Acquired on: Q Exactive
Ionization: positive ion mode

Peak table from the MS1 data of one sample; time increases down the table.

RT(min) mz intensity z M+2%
5.46 157.170 5.0e4 - -
5.46 218.102 4.9e4 - -
5.46 511.028 4.8e4 - -
5.46 537.166 4.7e4 - -
5.48 252.086 7.2e4 - -
5.48 130.086 6.4e4 - -
5.48 127.073 6.0e4 - -
5.48 99.055 5.3e4 - -
5.48 347.096 4.8e4 - -
5.48 129.139 4.3e4 - -
5.51 213.123 1.2e5 - -
5.51 320.108 1.2e5 - -
5.51 112.051 8.8e4 - -
5.51 207.061 7.6e4 - -
5.51 282.982 7.3e4 - -
5.51 231.124 6.3e4 - -
5.51 524.140 6.0e4 - -
5.51 229.199 5.2e4 - -
5.51 532.199 4.9e4 - -
5.51 753.337 4.7e4 - -
5.53 264.107 2.5e5 - -
5.53 155.045 2.0e5 - -
5.53 761.352 4.1e4 - -
5.56 348.161 1.6e5 - -
5.56 733.303 1.3e5 - -
5.56 421.153 1.0e5 - -
5.56 338.134 1.0e5 - -
5.56 310.163 9.4e4 - -
5.56 376.087 6.5e4 - -
5.56 284.294 6.1e4 - -
5.56 275.123 5.8e4 - -
5.56 719.288 4.5e4 - -
5.58 174.059 4.4e5 - -
5.58 173.128 1.6e5 - -
5.58 370.233 1.2e5 - -
5.58 609.226 1.2e5 - -
5.58 367.084 1.2e5 - -
5.58 590.220 8.7e4 - -
5.58 352.134 5.5e4 - -
5.58 330.079 5.2e4 - -
5.58 171.029 4.8e4 - -
5.58 722.309 4.6e4 - -
5.58 383.217 4.5e4 - -
5.58 468.134 3.9e4 - -
5.61 556.204 1.5e5 - -
5.61 338.155 7.8e4 - -
5.61 377.250 7.3e4 - -
5.61 354.139 6.7e4 - -
5.61 296.097 4.7e4 - -
5.61 74.087 4.3e4 - -
5.63 208.064 1.3e5 - -
5.63 740.321 1.1e5 - -
5.63 289.122 7.2e4 - -
5.63 162.998 6.8e4 - -
5.63 189.051 6.6e4 - -
5.63 101.060 5.0e4 - -
5.66 261.155 2.3e5 - -
5.66 268.172 1.2e5 - -
5.68 130.061 2.2e5 - -
5.68 401.187 1.6e5 - -
5.68 139.125 1.3e5 - -
5.68 133.099 9.5e4 - -
5.68 478.155 4.5e4 - -
5.71 245.065 3.2e5 - -
5.71 394.170 2.6e5 1 -
5.71 132.107 1.6e5 - -
5.71 139.124 1.3e5 - -
5.71 132.142 9.4e4 - -
5.71 563.221 9.2e4 - -
5.71 447.091 8.3e4 - -
5.71 324.092 8.1e4 - -
5.71 482.167 7.6e4 - -
5.71 139.163 7.1e4 - -
5.71 217.118 7.1e4 - -
5.71 393.290 6.3e4 - -
5.71 457.303 4.6e4 - -
5.71 814.629 4.4e4 - -
5.73 91.107 1.2e5 - -
5.73 132.108 9.5e4 - -
5.73 145.061 6.8e4 - -
5.73 145.050 6.0e4 - -
5.73 147.077 4.6e4 - -
5.73 202.095 4.5e4 - -
5.76 139.126 5.1e4 - -
5.78 139.115 1.4e5 - -
5.78 236.064 1.2e5 - -
5.78 290.269 1.2e5 - -
5.78 132.062 9.4e4 - -
5.78 309.227 9.1e4 - -
5.78 139.076 7.7e4 - -
5.78 118.050 6.1e4 - -
5.78 123.040 6.1e4 - -
5.78 129.077 6.0e4 - -
5.78 116.143 4.5e4 - -
5.81 262.092 1.2e5 - -
5.81 544.168 1.2e5 - -
5.81 721.267 9.4e4 - -
5.81 175.060 7.0e4 - -
5.81 352.135 6.8e4 - -
5.81 339.139 6.3e4 - -
5.81 352.104 6.2e4 - -
5.81 305.134 6.1e4 - -
5.81 441.139 6.0e4 - -
5.81 290.095 5.3e4 - -
5.81 227.102 4.4e4 - -
5.83 259.092 1.1e5 - -
5.83 164.067 8.0e4 - -
5.86 219.097 2.8e5 - -
5.86 392.118 2.5e5 - -
5.86 303.129 1.8e5 - -
5.86 276.119 1.7e5 - -
5.86 190.107 1.6e5 - -
5.86 511.143 1.4e5 - -
5.86 378.113 1.1e5 - -
5.86 350.088 8.6e4 - -
5.86 377.130 8.0e4 - -
5.86 158.045 7.0e4 - -
5.86 445.039 6.0e4 - -
5.86 311.073 5.7e4 - -
5.86 247.042 4.4e4 - -
5.86 193.143 4.3e4 - -
5.86 394.097 4.2e4 - -
5.86 126.101 4.2e4 - -
5.88 377.145 3.0e5 1 -
5.88 368.099 1.7e5 - -
5.88 211.011 8.8e4 - -
5.88 560.145 7.9e4 - -
5.88 237.196 7.3e4 - -
5.88 154.098 6.9e4 - -
5.88 174.053 6.7e4 - -
5.88 261.108 6.1e4 - -
5.88 573.166 5.7e4 - -
5.88 280.136 4.8e4 - -
5.88 296.131 4.5e4 - -
5.88 311.037 4.1e4 - -
5.90 151.057 6.5e4 - -
5.90 144.081 6.3e4 - -
5.90 388.182 6.1e4 - -
5.90 114.074 6.1e4 - -
5.90 157.170 5.2e4 - -
5.90 379.134 4.9e4 - -
5.93 275.087 3.7e5 1 -
5.93 232.154 2.3e5 - -
5.93 120.063 1.8e5 - -
5.93 410.073 1.3e5 - -
5.93 440.084 1.3e5 - -
5.93 155.075 1.3e5 - -
5.93 135.028 1.2e5 - -
5.93 210.061 1.2e5 - -
5.93 215.066 1.1e5 - -
5.93 159.092 9.6e4 - -
5.93 198.076 9.6e4 - -
5.93 185.165 8.2e4 - -
5.93 153.066 6.8e4 - -
5.93 120.031 6.6e4 - -
5.93 304.113 5.7e4 - -
5.93 542.116 5.6e4 - -
5.93 415.028 5.4e4 - -
5.93 723.245 5.3e4 - -
5.93 343.063 5.1e4 - -
5.93 331.113 5.1e4 - -
5.93 260.094 4.2e4 - -
5.95 104.053 3.6e5 - -
5.95 137.045 2.6e5 - -
5.95 382.133 2.2e5 - -
5.95 140.044 2.1e5 - -
5.95 274.103 1.9e5 - -
5.95 249.119 1.8e5 - -
5.95 310.124 1.5e5 - -
5.95 146.060 1.2e5 - -
5.95 312.092 1.0e5 - -
5.95 320.078 9.9e4 - -
5.95 298.113 7.7e4 - -
5.95 107.065 7.7e4 - -
5.95 157.079 7.2e4 - -
5.95 198.104 6.6e4 - -
5.95 467.021 5.9e4 - -
5.95 215.139 5.8e4 - -
5.95 359.108 5.8e4 - -
5.98 90.055 3.1e5 - -
5.98 120.061 1.3e5 - -
5.98 182.190 1.1e5 - -
5.98 215.131 9.7e4 - -
5.98 532.156 6.7e4 - -
5.98 557.149 6.5e4 - -
5.98 164.092 5.5e4 - -
6.00 615.183 6.8e4 - -
6.00 168.066 5.1e4 - -
6.00 309.100 4.8e4 - -
6.00 280.102 4.7e4 - -
6.00 403.115 4.3e4 - -
6.03 529.155 2.6e5 - -
6.03 572.162 2.3e5 - -
6.03 294.081 1.9e5 - -
6.03 157.072 1.4e5 - -
6.03 428.083 1.3e5 - -
6.03 161.092 1.2e5 - -
6.03 566.158 1.1e5 - -
6.03 213.087 1.0e5 - -
6.03 344.117 9.1e4 - -
